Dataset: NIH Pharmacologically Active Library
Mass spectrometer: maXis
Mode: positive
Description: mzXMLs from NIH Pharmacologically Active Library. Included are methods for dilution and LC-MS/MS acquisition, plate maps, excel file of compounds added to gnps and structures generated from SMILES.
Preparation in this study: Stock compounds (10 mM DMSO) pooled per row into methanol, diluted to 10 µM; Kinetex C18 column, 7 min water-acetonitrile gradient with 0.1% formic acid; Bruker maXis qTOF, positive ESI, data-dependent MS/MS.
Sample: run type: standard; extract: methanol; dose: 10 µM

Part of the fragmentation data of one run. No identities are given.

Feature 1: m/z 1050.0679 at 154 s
1007.9847 [36.5]
1006.9550 [26.0]
1005.9551 [40.6]
943.9755 [17.7]
874.5514 [24.0]
871.9753 [31.2]
845.9604 [22.9]
687.6666 [5.2]
675.6374 [12.5]
651.8770 [24.0]
509.4217 [40.6]
357.2000 [29.2]
129.0526 [100.0]
49.9938 [35.4]

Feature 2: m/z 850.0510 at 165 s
809.0037 [37.5]
807.9953 [100.0]
807.6766 [18.1]
607.9412 [17.7]
583.9780 [18.5]
574.5142 [16.5]
563.5189 [20.2]
524.9733 [20.2]
500.9402 [16.9]
382.0605 [16.9]
319.9408 [16.9]
294.9763 [17.7]
244.9173 [17.3]
155.9750 [16.1]

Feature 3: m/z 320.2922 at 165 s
245.2912 [9.3]
244.2867 [26.2]
243.2784 [100.0]
241.0116 [17.3]
210.1017 [9.8]
199.2316 [11.2]
198.2229 [16.6]
184.2019 [10.2]
170.1896 [20.3]
167.0367 [11.8]
145.9551 [12.1]
124.0883 [10.0]
116.0185 [12.5]
100.9987 [9.1]

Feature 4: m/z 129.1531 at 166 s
114.9000 [3.9]
114.1282 [100.0]
112.9478 [14.5]
100.1147 [11.7]
99.9454 [11.4]
84.9655 [11.7]
67.0677 [5.4]
64.0941 [13.3]

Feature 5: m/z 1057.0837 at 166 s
1035.6908 [17.1]
1029.9662 [18.8]
946.0555 [17.1]
944.9954 [20.9]
944.1465 [20.1]
943.9924 [100.0]
943.4861 [16.2]
904.9459 [17.5]
627.1504 [16.7]
553.0463 [17.5]
517.1772 [19.2]
270.8979 [17.5]
137.0763 [34.2]
136.0722 [56.0]

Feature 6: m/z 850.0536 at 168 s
808.9998 [46.2]
808.0956 [17.9]
808.0067 [100.0]
675.9827 [22.4]
675.9456 [23.3]
543.9469 [18.4]
521.9500 [18.4]
391.9388 [18.4]
388.9892 [16.6]
383.9380 [24.2]
359.0041 [18.4]
298.0746 [17.5]
175.9973 [18.8]
161.9749 [19.7]

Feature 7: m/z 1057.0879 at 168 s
943.9862 [100.0]
874.4105 [28.2]
873.2986 [23.8]
866.7822 [27.1]
771.7499 [25.4]
487.4594 [24.3]
448.0311 [22.7]
373.9888 [23.8]
314.8387 [23.8]
140.9825 [24.3]
137.0753 [22.7]
136.0754 [93.4]
132.9888 [24.9]
76.0541 [27.1]

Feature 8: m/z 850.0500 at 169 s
809.0099 [42.7]
807.9984 [100.0]
696.0692 [25.0]
676.0930 [17.7]
567.0635 [17.3]
543.9603 [17.7]
543.8692 [20.0]
466.8922 [30.0]
337.9408 [17.7]
324.9443 [25.5]
319.9588 [17.3]
260.1991 [28.2]
134.0305 [25.9]
95.0230 [17.3]

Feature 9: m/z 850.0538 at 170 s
810.0540 [19.7]
809.0006 [28.0]
807.9971 [100.0]
807.8487 [17.2]
583.9630 [17.2]
575.0343 [18.4]
563.9783 [16.7]
521.2770 [19.3]
481.4839 [21.8]
472.9709 [20.9]
471.9586 [28.4]
431.9544 [16.3]
428.1531 [21.3]
245.9400 [21.3]

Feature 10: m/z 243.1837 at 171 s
178.9322 [10.8]
152.9868 [13.0]
141.9459 [14.3]
130.1579 [14.0]
128.1039 [29.2]
123.1178 [68.3]
103.0930 [27.6]
102.1220 [11.7]
102.0907 [100.0]
99.9872 [10.5]
98.0266 [13.6]
91.0553 [14.9]
57.0822 [11.4]
54.0133 [15.6]

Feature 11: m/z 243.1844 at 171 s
186.9130 [7.0]
185.1715 [7.8]
184.1790 [11.9]
174.1013 [9.0]
164.9213 [7.8]
128.1083 [36.2]
123.1174 [31.3]
123.0882 [8.5]
121.1048 [11.6]
112.1139 [9.8]
103.0830 [7.3]
102.0918 [100.0]
95.0892 [13.1]
95.0485 [7.5]

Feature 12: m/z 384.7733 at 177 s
347.8987 [26.1]
331.8798 [25.6]
284.1869 [26.6]
279.1935 [20.6]
228.1129 [23.6]
202.1071 [21.1]
195.0678 [24.6]
193.1324 [23.6]
157.1005 [22.6]
145.0531 [26.1]
124.1202 [22.1]
123.1169 [60.3]
102.0916 [100.0]
95.9100 [28.1]

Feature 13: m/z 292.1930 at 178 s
292.1918 [27.0]
202.1063 [44.0]
193.1414 [26.0]
188.0958 [29.5]
145.0486 [100.0]
140.1460 [83.0]
138.0417 [29.0]
123.1161 [57.5]
121.0148 [29.0]
110.0979 [25.5]
109.1037 [62.5]
102.0916 [99.0]
102.0396 [23.5]
98.9867 [30.5]

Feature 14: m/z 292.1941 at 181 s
292.1903 [100.0]
246.1815 [15.5]
185.0958 [9.9]
158.1533 [35.7]
143.0870 [14.5]
140.1440 [81.9]
135.0427 [16.0]
120.0773 [9.7]
117.0785 [10.1]
116.0636 [10.2]
110.1056 [24.8]
109.1020 [98.1]
107.0488 [52.3]
99.0461 [15.3]

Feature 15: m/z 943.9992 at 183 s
943.9865 [100.0]
871.2820 [22.8]
846.9043 [25.1]
844.8552 [22.2]
685.2471 [23.4]
666.1726 [21.6]
633.0657 [23.4]
553.3273 [19.8]
498.5009 [29.3]
480.4931 [25.1]
424.9799 [24.0]
352.8873 [24.5]
336.1831 [25.1]
151.9718 [27.5]

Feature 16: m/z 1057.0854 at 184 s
946.0148 [36.7]
944.0008 [100.0]
943.9073 [33.7]
923.6616 [34.7]
889.5646 [42.8]
832.8130 [38.8]
820.7552 [40.8]
723.3038 [36.7]
485.8783 [51.0]
485.3783 [34.7]
175.0321 [37.7]
154.8708 [61.2]
137.0775 [47.9]
136.0750 [43.9]

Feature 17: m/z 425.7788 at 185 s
324.2215 [28.9]
311.1887 [19.0]
285.1763 [37.9]
284.1774 [19.0]
202.1078 [100.0]
197.1358 [19.8]
188.1557 [23.3]
184.1405 [24.1]
172.1033 [21.6]
166.1606 [18.5]
145.0510 [19.0]
143.0967 [23.7]
123.1183 [40.1]
44.9718 [21.6]

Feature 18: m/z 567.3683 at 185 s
567.3699 [53.0]
545.4107 [31.5]
485.3301 [32.2]
485.2908 [52.3]
411.1522 [32.9]
327.2298 [30.2]
324.2340 [28.2]
292.9287 [35.6]
284.1891 [32.2]
203.1046 [28.9]
202.1077 [100.0]
194.9510 [30.2]
152.9485 [34.2]
150.9577 [28.2]

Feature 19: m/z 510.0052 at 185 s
428.8451 [8.4]
321.9409 [9.9]
314.9267 [8.4]
293.2695 [8.9]
293.1935 [18.6]
292.1905 [100.0]
271.7272 [8.9]
269.9029 [10.8]
244.3009 [8.9]
228.9162 [13.5]
185.0916 [9.9]
151.0335 [9.2]
140.1400 [9.9]
126.9961 [8.9]

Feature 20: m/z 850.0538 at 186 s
809.0681 [23.7]
808.9980 [46.9]
808.0002 [100.0]
655.9581 [23.2]
604.7845 [29.9]
327.7951 [23.7]
312.1917 [25.4]
285.1911 [37.3]
216.9650 [33.9]
203.1072 [25.4]
202.1110 [29.4]
163.9360 [29.9]
155.0070 [33.9]
95.0872 [26.6]

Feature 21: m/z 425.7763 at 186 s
385.7258 [23.0]
384.7385 [27.0]
285.1889 [51.5]
284.6870 [100.0]
203.9420 [28.4]
202.1095 [43.1]
184.1357 [26.5]
162.0744 [38.7]
153.0482 [23.0]
145.0508 [37.3]
143.0944 [54.4]
123.1179 [42.7]
120.9862 [22.5]
53.9402 [22.1]

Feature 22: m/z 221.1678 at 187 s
137.0856 [26.4]
136.0762 [100.0]
134.0971 [64.3]
120.0860 [17.7]
119.0728 [27.5]
118.0654 [46.6]
115.0537 [35.1]
110.0758 [19.9]
109.0663 [43.5]
108.0805 [37.4]
106.0644 [23.0]
94.0588 [22.8]
93.0588 [57.6]
91.0523 [26.1]

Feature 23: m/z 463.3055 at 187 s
423.2951 [22.6]
410.8456 [20.5]
351.1097 [19.0]
336.8766 [25.6]
268.9980 [22.0]
244.1462 [55.9]
243.1741 [34.9]
243.1469 [100.0]
202.1073 [21.0]
170.9954 [30.8]
163.0988 [22.0]
124.1437 [27.2]
104.9612 [21.0]
101.9531 [20.0]

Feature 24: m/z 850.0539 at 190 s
809.0320 [27.1]
808.9947 [45.7]
807.9912 [100.0]
769.4901 [21.7]
668.3937 [23.1]
655.9589 [37.5]
629.8251 [23.5]
563.7648 [20.4]
543.9294 [22.6]
452.9480 [19.5]
209.9633 [18.6]
194.0103 [22.2]
169.8186 [20.4]
133.0071 [28.5]

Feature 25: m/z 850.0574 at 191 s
808.0004 [100.0]
693.9727 [17.5]
665.0942 [16.7]
563.9490 [29.2]
523.9524 [15.2]
511.2515 [15.6]
367.0697 [18.3]
342.0471 [16.7]
331.8618 [14.8]
297.2366 [14.4]
285.1870 [19.5]
228.1190 [17.1]
202.1102 [17.5]
173.9962 [17.5]

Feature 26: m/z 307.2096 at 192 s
216.1246 [61.6]
202.1111 [61.6]
159.0646 [82.3]
145.0512 [39.2]
144.0610 [20.7]
123.1171 [55.3]
116.1493 [21.5]
116.1075 [100.0]
115.0382 [41.8]
111.0962 [22.8]
102.0898 [21.5]
101.0247 [20.7]
99.0429 [40.1]
91.9864 [24.9]

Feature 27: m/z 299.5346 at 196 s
271.1765 [39.8]
228.1130 [39.1]
210.9016 [33.6]
203.1103 [39.1]
202.1131 [46.9]
197.1248 [35.2]
185.1188 [34.4]
176.0950 [36.7]
145.0492 [100.0]
143.0959 [60.9]
126.0559 [39.8]
123.1153 [69.5]
116.1075 [35.2]
99.0481 [32.8]

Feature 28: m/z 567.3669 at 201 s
485.2838 [86.6]
428.2847 [62.7]
402.2099 [58.2]
393.1924 [62.7]
368.2716 [73.2]
366.9970 [71.7]
285.1825 [100.0]
284.1857 [80.6]
202.1039 [64.2]
200.9432 [65.7]
156.9084 [58.2]
154.9500 [58.2]
123.1150 [77.6]
123.0660 [68.7]

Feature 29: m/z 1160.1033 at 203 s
668.7332 [7.8]
385.2533 [7.0]
258.0972 [7.5]
242.0664 [9.0]
241.0890 [11.1]
241.0685 [12.4]
240.0932 [26.9]
239.0894 [100.0]
239.0247 [10.1]
238.9397 [7.3]
238.8782 [7.7]
193.0992 [7.8]
187.8584 [9.3]
111.0899 [7.5]

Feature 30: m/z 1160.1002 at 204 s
978.3801 [8.1]
924.4485 [8.1]
860.9671 [8.9]
746.8627 [9.1]
717.6948 [10.6]
442.0980 [8.7]
314.1291 [7.9]
300.0190 [10.6]
243.1234 [11.0]
241.0662 [10.8]
239.0899 [100.0]
172.9006 [9.6]
164.1350 [10.6]
85.9111 [8.1]

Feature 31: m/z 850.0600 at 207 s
807.9927 [100.0]
693.9965 [13.9]
675.9997 [18.9]
543.9481 [20.1]
539.7460 [16.2]
527.2013 [14.3]
451.9489 [14.7]
440.0291 [17.0]
436.9409 [14.7]
379.8426 [13.9]
278.9831 [15.8]
271.0258 [18.2]
245.9370 [14.3]
165.9402 [13.1]

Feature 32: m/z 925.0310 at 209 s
923.0123 [43.6]
922.1379 [4.1]
922.0110 [100.0]
790.9973 [4.5]
789.9945 [18.8]
678.9845 [5.2]
677.9755 [15.0]
657.9687 [4.6]
565.9603 [4.8]
454.9419 [3.7]
453.9504 [5.1]
433.9429 [4.8]
341.9346 [3.8]
321.9268 [4.9]

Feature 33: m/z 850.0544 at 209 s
809.0134 [52.0]
807.9955 [100.0]
675.9972 [35.8]
647.6964 [23.1]
551.2972 [23.1]
547.9610 [24.9]
474.8079 [24.9]
471.9629 [27.7]
439.1776 [26.6]
371.1112 [23.1]
292.8709 [23.1]
258.9611 [25.4]
173.9910 [32.4]
161.0339 [26.0]

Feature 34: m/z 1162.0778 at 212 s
1042.7937 [14.5]
943.9943 [24.6]
910.0004 [18.4]
425.8255 [15.2]
395.4335 [17.2]
377.2209 [16.4]
243.9807 [14.8]
242.0633 [25.0]
241.0690 [100.0]
240.0997 [20.3]
239.0936 [16.0]
181.0459 [13.7]
159.0687 [21.1]
132.9876 [14.5]

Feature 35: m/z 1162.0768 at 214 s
943.9833 [21.7]
667.9353 [14.1]
645.6919 [15.8]
331.1296 [18.4]
323.2170 [12.5]
307.6649 [13.8]
242.0768 [22.7]
241.0685 [100.0]
239.0889 [16.4]
239.0803 [23.0]
184.8209 [14.8]
181.0461 [34.5]
166.1529 [13.8]
159.0648 [17.8]

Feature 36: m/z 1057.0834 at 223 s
948.7818 [24.1]
943.9867 [37.6]
773.4092 [30.0]
689.8761 [24.7]
577.3323 [25.3]
562.9475 [27.6]
477.8834 [34.7]
466.7930 [25.9]
465.2377 [27.6]
464.3538 [38.8]
310.9063 [28.2]
138.0393 [30.6]
136.0753 [100.0]
130.0535 [34.7]

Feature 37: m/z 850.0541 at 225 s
809.0168 [21.7]
808.9641 [14.1]
807.9992 [100.0]
803.8856 [21.7]
708.4895 [14.4]
675.9689 [22.0]
656.2643 [14.1]
523.9340 [13.4]
491.9294 [13.1]
429.9547 [13.7]
370.9885 [14.1]
257.9500 [15.3]
206.9976 [15.3]
111.9916 [14.4]

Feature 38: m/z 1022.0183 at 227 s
943.9659 [100.0]
896.3690 [34.0]
862.8604 [42.5]
832.1531 [51.9]
778.9819 [35.8]
621.7295 [40.6]
619.7410 [39.6]
526.4976 [34.0]
523.6973 [41.5]
412.8330 [43.4]
337.1143 [35.8]
154.0916 [44.3]
120.9885 [39.6]
100.1166 [48.1]

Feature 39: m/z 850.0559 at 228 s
808.9969 [32.4]
808.0012 [100.0]
735.0635 [22.7]
687.1032 [19.1]
675.9711 [28.4]
563.9728 [29.8]
560.2733 [25.8]
506.9765 [21.8]
451.8135 [19.1]
441.8513 [20.4]
344.9206 [18.7]
299.9157 [21.3]
270.9865 [18.7]
245.9381 [18.2]

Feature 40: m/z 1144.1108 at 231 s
943.9865 [17.2]
790.5006 [21.1]
679.0043 [16.7]
275.9232 [18.5]
260.8672 [22.0]
225.0990 [18.5]
224.1654 [17.2]
224.0968 [20.7]
223.0959 [100.0]
223.0166 [21.1]
220.9409 [20.7]
163.0227 [18.1]
142.9389 [18.9]
95.9061 [21.6]

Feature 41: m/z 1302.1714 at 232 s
1073.5776 [21.8]
944.9817 [20.8]
944.0819 [21.8]
943.9908 [100.0]
943.7671 [21.3]
847.6048 [22.8]
777.6544 [20.8]
544.7927 [22.3]
401.1729 [20.8]
399.1701 [53.3]
381.1624 [70.1]
295.1881 [24.4]
212.9267 [20.8]
173.2069 [25.4]

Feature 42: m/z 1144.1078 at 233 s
943.9883 [14.7]
820.9035 [13.6]
754.7263 [20.1]
680.3373 [12.6]
642.9437 [13.3]
589.7455 [13.0]
390.2696 [13.6]
382.1810 [11.6]
281.1779 [13.3]
259.0540 [11.3]
224.1004 [13.3]
223.0949 [100.0]
220.0660 [15.4]
176.9278 [13.3]

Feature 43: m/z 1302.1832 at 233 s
974.1196 [13.4]
945.0002 [26.6]
943.9892 [100.0]
942.5443 [13.7]
927.7244 [10.2]
889.6177 [11.7]
841.2426 [10.7]
586.7766 [12.0]
399.1774 [19.0]
383.1775 [10.2]
382.1725 [22.9]
381.1646 [45.4]
379.1404 [20.2]
373.1574 [10.2]

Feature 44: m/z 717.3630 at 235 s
559.5056 [35.5]
507.5053 [38.2]
359.1850 [36.8]
341.1744 [100.0]
324.1697 [45.4]
313.1798 [44.1]
306.1589 [43.4]
295.1746 [41.5]
293.1521 [77.6]
265.1583 [61.9]
261.1437 [38.2]
237.1232 [39.5]
197.1001 [61.2]
151.0727 [36.8]

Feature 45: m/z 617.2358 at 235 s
611.3812 [21.7]
395.8175 [25.7]
325.0769 [31.4]
295.1780 [26.9]
263.1254 [31.4]
261.0648 [22.3]
260.0641 [21.7]
259.0593 [100.0]
255.1512 [20.6]
218.9102 [21.7]
207.0148 [21.1]
191.1296 [20.0]
152.1068 [26.9]
101.9591 [32.0]

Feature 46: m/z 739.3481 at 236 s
587.6744 [22.2]
431.1815 [16.0]
399.1725 [31.5]
382.1690 [39.7]
381.1675 [100.0]
381.0421 [23.0]
363.9991 [20.2]
353.9051 [16.0]
266.2372 [17.5]
252.9117 [17.1]
250.3072 [16.3]
248.1299 [16.3]
247.0807 [21.4]
94.0267 [21.8]

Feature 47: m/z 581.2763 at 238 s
461.1473 [25.6]
428.4706 [23.3]
386.1291 [20.5]
382.1905 [18.7]
335.3846 [19.6]
320.9279 [26.0]
254.8653 [20.1]
224.1102 [31.5]
223.0943 [100.0]
222.1399 [31.1]
205.0381 [20.1]
184.1318 [22.8]
182.0662 [23.7]
156.9460 [18.7]

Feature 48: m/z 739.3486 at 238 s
667.3601 [15.6]
523.9254 [15.0]
400.1754 [14.1]
399.1766 [25.4]
398.0184 [13.0]
382.1676 [25.9]
381.1677 [100.0]
367.1234 [12.4]
346.1490 [11.8]
334.1574 [12.7]
312.1219 [12.7]
309.0878 [14.7]
289.1264 [14.1]
267.9123 [15.6]

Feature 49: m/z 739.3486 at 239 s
575.7364 [5.1]
400.1727 [8.8]
399.1763 [19.4]
387.1543 [5.4]
383.1662 [5.2]
382.1700 [42.8]
381.1671 [100.0]
379.1796 [5.0]
374.0426 [5.1]
289.3023 [5.5]
245.1854 [5.7]
231.1471 [5.6]
169.0699 [6.2]
125.8951 [4.9]

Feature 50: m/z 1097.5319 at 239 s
745.3735 [2.7]
739.3719 [4.8]
739.3344 [2.7]
736.8669 [3.2]
575.2597 [2.9]
401.1911 [4.7]
400.1768 [5.6]
399.1742 [17.7]
383.1707 [10.1]
382.1732 [15.4]
381.1675 [100.0]
359.4115 [3.1]
279.9713 [2.7]
111.1109 [3.0]

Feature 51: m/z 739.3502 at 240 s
576.2618 [17.7]
558.2448 [22.0]
502.8845 [14.3]
488.0791 [15.0]
399.1817 [27.7]
383.1814 [15.0]
382.1680 [34.3]
381.1654 [100.0]
313.1987 [14.7]
313.1705 [14.0]
247.0526 [16.0]
198.9958 [17.7]
167.0188 [17.7]
120.9382 [18.0]

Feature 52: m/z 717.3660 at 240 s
381.1711 [31.4]
359.1819 [100.0]
342.1696 [46.3]
341.1750 [42.8]
323.1749 [41.1]
297.1457 [34.3]
295.1754 [38.3]
265.1628 [39.4]
239.1351 [45.1]
209.0924 [41.1]
199.1129 [45.7]
192.9500 [36.0]
175.0796 [32.0]
89.0778 [34.9]

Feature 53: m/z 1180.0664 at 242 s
944.9972 [14.1]
943.9949 [35.7]
941.6901 [10.6]
260.0585 [26.0]
259.0967 [8.8]
259.0566 [100.0]
258.1388 [9.0]
258.1068 [9.9]
229.0127 [8.5]
196.0002 [11.5]
191.0251 [9.2]
85.8890 [11.3]
49.9868 [8.5]
45.9231 [12.7]

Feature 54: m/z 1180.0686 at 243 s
1001.5498 [14.4]
945.0460 [11.4]
944.9725 [11.4]
944.0441 [15.6]
943.9821 [37.7]
799.6593 [15.0]
705.7589 [12.9]
412.8007 [13.2]
277.0748 [11.4]
262.0547 [12.9]
261.0633 [12.9]
260.0574 [19.3]
259.0583 [100.0]
203.0649 [15.0]

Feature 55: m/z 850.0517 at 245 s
809.0156 [21.9]
808.0021 [100.0]
721.5923 [17.1]
676.0305 [19.0]
604.1537 [26.0]
561.9609 [17.5]
516.5845 [17.1]
391.9307 [17.8]
369.6519 [17.8]
356.9028 [17.8]
339.9265 [18.6]
327.9900 [16.0]
320.9027 [17.1]
254.9763 [16.0]

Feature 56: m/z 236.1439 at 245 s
216.1100 [40.2]
198.9256 [43.0]
164.0917 [42.1]
150.0421 [43.9]
143.1221 [38.3]
142.1229 [100.0]
139.8245 [55.1]
138.9762 [34.6]
138.0463 [34.6]
136.0502 [43.9]
133.0645 [46.7]
124.1181 [52.3]
120.9556 [41.1]
120.1405 [48.6]

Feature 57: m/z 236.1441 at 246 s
232.1344 [22.9]
208.1100 [20.2]
160.9303 [29.2]
143.1220 [25.0]
142.1212 [100.0]
138.0486 [23.9]
136.0553 [38.8]
128.0614 [21.3]
121.0475 [26.1]
120.9468 [24.5]
117.0670 [20.2]
112.9901 [18.1]
109.0914 [21.8]
87.9206 [29.2]

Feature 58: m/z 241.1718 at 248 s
225.1377 [36.1]
211.1212 [73.2]
201.9828 [43.3]
200.1146 [52.6]
198.1095 [52.6]
197.1035 [88.7]
194.0933 [42.3]
185.1051 [43.3]
183.0943 [100.0]
168.0697 [45.4]
167.0752 [47.4]
158.1008 [44.3]
153.0754 [40.2]
142.1190 [48.5]

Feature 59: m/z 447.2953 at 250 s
447.2934 [100.0]
427.1613 [19.0]
389.7823 [16.1]
323.2136 [21.5]
319.0905 [16.1]
286.8295 [26.3]
240.1565 [18.5]
235.9924 [19.0]
215.0784 [20.0]
203.1102 [16.6]
170.0546 [13.2]
157.0956 [16.6]
131.0085 [13.2]
121.0979 [23.4]

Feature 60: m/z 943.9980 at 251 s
943.9968 [100.0]
797.0157 [21.1]
792.0845 [21.6]
774.9316 [22.2]
497.8311 [21.1]
487.1689 [23.8]
439.5071 [26.0]
424.4546 [21.6]
278.1823 [26.0]
270.9797 [23.8]
253.1015 [21.6]
245.0761 [25.4]
241.9981 [21.6]
235.9709 [34.1]
